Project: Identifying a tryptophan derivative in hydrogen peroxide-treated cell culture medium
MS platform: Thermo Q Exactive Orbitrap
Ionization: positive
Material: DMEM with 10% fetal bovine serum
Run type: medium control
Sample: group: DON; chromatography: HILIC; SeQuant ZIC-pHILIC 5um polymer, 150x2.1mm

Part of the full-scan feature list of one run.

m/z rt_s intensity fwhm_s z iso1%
256.979 586 6.6e4 17 - -
229.049 586 6.2e4 11 - -
228.014 586 4.3e4 13 - -
375.062 586 2.6e4 7 - -
194.049 588 2.7e5 10 - -
167.050 588 2.1e5 11 - -
117.068 588 1.3e5 11 - -
175.107 588 1.1e5 14 - -
353.080 588 1.0e5 9 - -
162.984 588 9.9e4 66 - -
171.064 588 9.0e4 10 - -
331.098 588 8.5e4 10 - -
180.044 588 7.6e4 137 - -
174.063 588 7.2e4 11 - -
245.026 588 6.9e4 13 - -
166.171 588 6.6e4 6 - -
154.043 588 6.4e4 10 - -
188.081 588 5.9e4 8 - -
399.122 588 5.3e4 10 - -
244.030 588 4.3e4 13 - -
243.992 588 4.2e4 13 - -
164.995 588 3.1e4 7 - -
225.990 588 2.8e4 11 - -
275.134 588 2.6e4 17 - -
134.118 589 2.1e5 42 1 5
166.090 589 1.8e5 12 1 8
165.936 589 9.5e4 7 - -
143.045 589 9.1e4 10 - -
235.912 589 7.3e4 60 - -
166.169 589 6.0e4 10 - -
250.009 589 4.4e4 14 - -
97.040 589 2.9e4 12 - -
189.032 589 2.7e4 11 - -
139.050 590 6.9e4 10 - -
145.013 590 2.9e4 11 - -
89.035 590 2.5e4 14 - -
180.086 593 2.8e4 13 - -
246.180 595 2.6e4 14 - -
155.154 596 3.2e5 24 1 5
160.108 596 1.8e5 13 1 6
299.109 596 3.5e4 58 - -
166.980 596 3.3e4 36 - -
261.120 596 2.6e4 44 - -
107.075 597 7.2e4 10 - -
213.073 597 2.5e4 17 - -
349.079 597 2.5e4 13 - -
165.088 599 2.5e5 21 - -
109.081 599 1.3e5 9 - -
247.128 599 9.4e4 12 - -
278.096 599 7.5e4 10 - -
274.089 599 6.0e4 7 - -
124.042 599 4.6e4 16 - -
309.110 599 4.6e4 12 - -
275.086 599 4.1e4 10 - -
358.125 599 3.6e4 13 - -
271.237 599 3.4e4 14 - -
286.114 599 2.9e4 16 - -
256.114 600 1.9e5 12 - -
252.107 600 1.7e5 10 1 6
287.128 600 1.3e5 14 1 6
141.051 600 1.1e5 21 - -
253.104 600 1.1e5 10 1 10
139.050 600 6.5e4 18 - -
230.113 600 4.6e4 14 - -
101.017 600 4.0e4 12 - -
326.081 600 3.5e4 10 - -
165.068 600 3.2e4 41 - -
264.107 600 3.1e4 16 - -
202.068 600 2.9e4 20 - -
140.959 600 2.7e4 9 - -
229.190 602 4.3e4 13 - -
80.948 603 2.2e5 13 - -
82.946 603 6.7e4 11 - -
233.063 603 3.9e4 14 - -
148.097 605 7.2e4 16 - -
214.942 605 3.5e4 16 - -
191.999 605 3.1e4 7 - -
149.023 605 2.9e4 20 - -
127.123 606 1.7e5 18 - -
130.050 606 4.2e4 15 - -
143.118 606 3.1e4 18 - -
132.065 606 2.6e4 16 - -
332.094 607 1.8e5 9 1 13
212.150 607 1.2e5 18 1 6
148.060 607 5.5e4 20 - -
343.005 607 3.2e4 21 - -
116.107 607 2.8e4 43 - -
354.076 607 2.8e4 10 - -
144.149 607 2.7e4 22 - -
345.002 607 2.6e4 20 - -
284.133 609 4.1e4 14 - -
269.975 609 2.5e4 13 - -
90.055 610 3.3e5 11 - -
274.091 610 2.5e5 10 1 10
292.102 610 2.1e5 10 1 11
122.085 610 2.0e5 6 - -
212.040 610 1.0e5 9 - -
304.086 610 4.5e4 10 - -
129.055 610 2.6e4 11 - -
183.086 612 1.1e5 11 - -
313.982 612 9.2e4 19 1 17
391.960 612 6.0e4 15 1 18
233.106 612 4.1e4 16 - -
198.010 613 2.0e5 29 1 6
212.038 613 1.1e5 7 - -
252.143 613 8.1e4 13 - -
172.169 613 3.3e4 25 - -
134.081 613 2.8e4 15 - -
194.009 619 3.1e4 26 - -
97.029 620 9.9e4 15 - -
332.146 620 4.7e4 16 - -
230.042 620 3.6e4 12 - -
198.123 622 2.6e4 13 - -
552.059 623 3.0e5 13 - -
342.043 623 2.5e5 15 - -
287.043 623 1.4e5 15 - -
174.087 623 1.1e5 26 - -
417.554 623 5.6e4 6 - -
311.548 623 5.3e4 12 - -
185.211 623 5.2e4 15 - -
344.040 623 5.2e4 11 - -
341.044 623 4.8e4 9 - -
420.549 623 3.7e4 9 - -
609.055 623 3.5e4 9 - -
397.043 623 3.1e4 9 - -
707.074 625 3.0e5 12 1 9
553.057 625 2.9e5 12 - -
446.053 625 2.8e5 10 - -
554.056 625 2.5e5 12 1 56
444.056 625 2.2e5 9 - -
285.046 625 2.2e5 15 - -
551.060 625 2.1e5 10 - -
448.050 625 1.7e5 10 - -
721.053 625 1.7e5 13 - -
393.049 625 1.6e5 12 - -
391.052 625 1.5e5 12 - -
499.055 625 1.4e5 9 - -
283.049 625 1.3e5 16 - -
550.062 625 1.3e5 12 - -
339.047 625 1.1e5 9 - -
497.058 625 1.0e5 9 - -
88.064 625 9.8e4 18 - -
395.046 625 8.1e4 12 - -
389.055 625 7.1e4 10 - -
312.546 625 7.1e4 9 - -
873.071 625 6.5e4 13 - -
123.117 625 6.4e4 18 - -
874.071 625 6.2e4 13 1 74
450.047 625 6.1e4 9 - -
174.127 625 5.9e4 54 - -
418.552 625 5.6e4 8 - -
607.059 625 5.3e4 9 - -
105.091 625 5.3e4 12 - -
872.074 625 5.1e4 13 - -
605.062 625 5.0e4 8 - -
503.049 625 4.9e4 9 - -
447.050 625 4.6e4 11 - -
658.064 625 4.5e4 9 - -
606.061 625 4.3e4 8 - -
313.545 625 4.1e4 10 - -
112.076 625 4.1e4 18 - -
720.018 625 4.0e4 26 - -
310.549 625 3.9e4 9 - -
158.981 625 3.6e4 25 - -
144.065 625 3.5e4 10 - -
662.059 625 3.3e4 8 - -
365.549 625 3.2e4 11 - -
495.061 625 3.2e4 8 - -
364.551 625 3.0e4 9 - -
196.006 625 2.9e4 25 - -
553.556 625 2.6e4 11 - -
230.046 625 2.5e4 11 - -
183.098 626 1.0e5 26 - -
501.052 626 8.9e4 9 - -
445.054 626 6.8e4 9 - -
71.038 626 6.6e4 15 - -
289.040 626 5.8e4 12 - -
388.079 626 5.0e4 6 - -
716.024 626 4.7e4 25 - -
232.043 626 4.7e4 13 - -
466.056 626 4.5e4 8 - -
150.112 626 4.0e4 12 - -
660.061 626 3.9e4 9 - -
819.070 626 3.8e4 11 - -
180.159 626 3.4e4 25 - -
73.035 626 3.3e4 8 - -
126.037 626 2.9e4 12 - -
871.075 626 2.6e4 18 - -
243.043 628 3.1e5 11 - -
302.070 628 2.9e5 8 - -
316.055 628 1.7e5 9 - -
348.069 628 1.1e5 13 - -
301.073 628 8.6e4 6 - -
380.047 628 7.9e4 4 - -
185.119 628 5.7e4 9 - -
166.086 628 5.5e4 35 - -
209.987 628 4.7e4 28 - -
172.144 628 4.1e4 6 - -
90.061 628 3.2e4 18 - -
206.048 628 2.7e4 9 - -
